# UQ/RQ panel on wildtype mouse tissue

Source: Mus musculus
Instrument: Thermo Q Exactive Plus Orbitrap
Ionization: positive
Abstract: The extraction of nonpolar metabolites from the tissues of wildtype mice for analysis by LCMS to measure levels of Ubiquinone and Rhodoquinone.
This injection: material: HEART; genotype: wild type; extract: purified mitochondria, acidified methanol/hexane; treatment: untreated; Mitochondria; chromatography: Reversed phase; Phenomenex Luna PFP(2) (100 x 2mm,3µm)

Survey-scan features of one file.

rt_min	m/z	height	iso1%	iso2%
0.49	821.343	8.0e4	-	-
0.49	832.574	7.0e4	65	-
0.49	923.374	5.8e4	-	-
0.49	759.162	5.2e4	-	-
0.49	626.226	4.3e4	-	-
0.49	873.276	3.3e4	-	-
0.49	651.701	2.7e4	-	-
0.49	780.562	7.8e4	54	-
0.49	643.705	4.9e4	62	-
0.49	748.609	4.9e4	-	-
0.49	732.555	3.1e4	-	-
0.50	795.234	8.7e4	-	-
0.50	701.158	7.0e4	-	-
0.50	672.213	6.2e4	43	-
0.50	624.269	4.8e4	-	-
0.50	698.172	8.2e4	-	-
0.50	614.718	5.7e4	-	-
0.50	769.785	4.5e4	-	-
0.50	611.190	3.8e4	-	-
0.50	673.119	2.7e4	-	-
0.50	681.329	2.4e4	-	-
0.50	860.359	9.1e4	-	-
0.50	652.206	8.3e4	-	-
0.50	905.325	7.8e4	-	-
0.50	818.810	7.7e4	-	-
0.50	657.232	7.6e4	-	-
0.50	826.300	7.4e4	-	-
0.50	903.329	7.0e4	-	-
0.50	748.761	6.1e4	-	-
0.50	943.848	4.6e4	-	-
0.50	671.119	4.5e4	-	-
0.50	737.066	8.0e4	-	-
0.50	891.339	7.5e4	-	-
0.50	889.346	7.1e4	-	-
0.50	617.728	6.4e4	-	-
0.50	921.323	6.2e4	-	-
0.50	638.228	5.4e4	-	-
0.50	600.696	4.5e4	-	-
0.50	986.351	3.6e4	-	-
0.50	682.730	3.1e4	-	-
